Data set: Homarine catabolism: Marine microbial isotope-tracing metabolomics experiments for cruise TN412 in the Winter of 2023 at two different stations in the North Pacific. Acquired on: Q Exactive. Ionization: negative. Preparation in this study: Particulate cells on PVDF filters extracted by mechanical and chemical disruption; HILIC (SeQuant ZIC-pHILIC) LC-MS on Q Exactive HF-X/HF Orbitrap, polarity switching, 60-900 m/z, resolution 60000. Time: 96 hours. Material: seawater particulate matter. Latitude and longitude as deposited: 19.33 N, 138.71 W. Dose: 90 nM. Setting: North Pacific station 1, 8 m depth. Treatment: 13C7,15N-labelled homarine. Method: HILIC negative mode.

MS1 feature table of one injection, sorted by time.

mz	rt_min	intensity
134.054	7.56	6.7e4
170.047	7.56	4.7e4
212.018	7.59	4.8e4
61.001	7.61	3.8e5
132.039	7.61	5.8e4
61.027	7.62	6.8e4
78.918	7.67	4.9e4
88.987	7.68	6.6e4
180.077	7.68	6.4e4
131.061	7.68	5.6e4
61.115	7.70	1.8e5
214.081	7.70	1.3e5
130.086	7.71	4.5e5
226.054	7.71	8.6e4
251.105	7.71	5.5e4
176.094	7.71	4.9e4
73.016	7.73	6.4e4
215.094	7.73	4.7e4
187.062	7.74	2.1e5
199.062	7.74	8.0e4
242.105	7.74	7.9e4
131.083	7.74	7.1e4
172.070	7.74	7.0e4
197.083	7.74	6.4e4
241.084	7.74	5.9e4
269.116	7.74	5.5e4
187.081	7.74	5.1e4
85.003	7.74	4.8e4
215.069	7.74	4.7e4
149.035	7.74	4.5e4
110.071	7.74	4.4e4
134.059	7.76	6.9e4
151.070	7.76	5.3e4
122.035	7.77	4.4e5
108.019	7.77	3.1e5
76.987	7.77	2.8e5
216.089	7.77	1.6e5
164.046	7.77	1.3e5
150.030	7.77	1.1e5
140.046	7.77	1.1e5
84.008	7.77	9.4e4
76.003	7.77	8.9e4
189.089	7.77	6.7e4
255.100	7.77	6.6e4
139.062	7.77	6.2e4
207.088	7.77	5.3e4
187.098	7.77	5.2e4
124.059	7.77	5.1e4
129.045	7.77	4.6e4
96.019	7.77	4.6e4
185.046	7.77	4.5e4
61.036	7.79	8.6e4
141.066	7.79	5.6e4
108.032	7.79	5.3e4
64.018	7.79	4.9e4
61.010	7.81	4.4e4
146.046	7.82	6.4e4
123.030	7.82	4.8e4
155.035	7.84	8.1e4
162.030	7.85	4.8e4
61.005	7.88	5.2e4
219.088	7.88	4.7e4
180.958	7.91	5.7e4
104.024	7.93	1.5e5
164.065	7.93	4.6e4
134.071	7.94	2.5e5
61.004	7.94	5.8e4
284.268	7.94	5.3e4
164.057	7.94	4.7e4
137.940	7.96	1.0e5
61.017	7.96	9.5e4
337.906	7.96	5.2e4
72.992	7.99	7.2e4
100.003	7.99	5.3e4
229.084	8.02	7.7e4
152.082	8.02	5.1e4
61.017	8.07	2.2e5
178.072	8.08	1.1e5
121.029	8.08	7.1e4
149.054	8.08	5.5e4
116.071	8.10	9.7e4
215.010	8.10	4.6e4
130.086	8.14	1.9e5
74.024	8.17	1.9e5
73.016	8.17	5.7e4
177.041	8.17	5.0e4
61.036	8.21	1.0e5
110.035	8.24	3.7e5
111.019	8.24	1.7e5
139.062	8.24	4.7e4
198.956	8.27	5.1e4
203.057	8.28	4.7e4
89.013	8.30	2.0e5
199.062	8.30	5.6e4
164.065	8.31	5.5e4
148.043	8.33	1.0e5
268.071	8.33	8.7e4
255.100	8.33	5.5e4
61.017	8.34	2.5e5
61.018	8.34	9.4e4
162.041	8.34	8.9e4
83.043	8.34	4.7e4
61.027	8.36	6.3e4
122.054	8.36	5.2e4
149.082	8.36	5.0e4
215.094	8.37	5.9e4
98.024	8.39	1.8e5
134.048	8.39	6.7e4
267.074	8.40	9.7e4
97.003	8.40	5.2e4
129.031	8.40	4.9e4
164.057	8.40	4.7e4
129.045	8.40	4.4e4
95.024	8.42	3.7e5
153.066	8.42	4.4e4
166.062	8.44	1.2e5
237.089	8.44	8.5e4
84.044	8.44	8.1e4
211.074	8.44	8.0e4
191.057	8.44	7.9e4
79.956	8.44	7.9e4
180.077	8.44	5.8e4
85.040	8.44	5.7e4
115.039	8.44	4.7e4
108.019	8.45	3.0e5
93.008	8.45	2.6e5
121.040	8.45	2.4e5
173.046	8.45	2.0e5
89.013	8.45	1.9e5
216.089	8.45	1.8e5
146.035	8.45	1.8e5
184.062	8.45	1.6e5
108.039	8.45	1.4e5
203.093	8.45	1.3e5
214.081	8.45	1.3e5
158.072	8.45	1.2e5
152.046	8.45	1.2e5
96.008	8.45	1.2e5
117.020	8.45	1.1e5
150.030	8.45	1.0e5
138.030	8.45	9.9e4
94.004	8.45	9.8e4
159.030	8.45	8.3e4
205.073	8.45	8.1e4
239.105	8.45	8.1e4
155.036	8.45	7.9e4
200.057	8.45	7.9e4
151.051	8.45	7.9e4
176.046	8.45	7.4e4
137.054	8.45	7.4e4
119.035	8.45	7.0e4
201.089	8.45	6.6e4
99.055	8.45	6.3e4
115.014	8.45	5.9e4
112.051	8.45	5.8e4
149.071	8.45	4.6e4
181.051	8.45	4.6e4
61.002	8.50	1.2e5
100.003	8.53	6.0e4
66.017	8.53	5.4e4
116.034	8.54	5.5e4
201.089	8.57	5.5e4
139.016	8.59	2.0e5
61.006	8.59	4.8e4
109.005	8.60	4.7e4
61.009	8.60	4.5e4
126.986	8.62	6.5e4
177.041	8.62	6.1e4
73.016	8.62	5.2e4
251.105	8.62	5.1e4
241.084	8.62	5.1e4
107.060	8.62	5.0e4
108.044	8.62	5.0e4
123.030	8.62	4.7e4
76.987	8.63	2.4e5
235.121	8.63	6.5e4
224.094	8.63	5.6e4
123.038	8.63	4.5e4
203.082	8.65	6.9e4
146.046	8.68	5.2e4
134.054	8.70	4.9e4
158.055	8.71	5.2e4
97.003	8.71	4.8e4
94.040	8.73	1.0e5
61.027	8.73	7.4e4
151.070	8.73	5.0e4
133.040	8.74	1.8e5
119.060	8.74	1.7e5
201.078	8.74	1.3e5
117.020	8.74	1.3e5
169.051	8.74	9.3e4
112.039	8.74	6.7e4
99.055	8.74	6.4e4
172.070	8.74	5.8e4
226.073	8.74	5.5e4
182.047	8.74	5.0e4
197.083	8.74	5.0e4
96.976	8.76	1.1e5
134.981	8.79	1.1e5
96.044	8.83	4.8e4
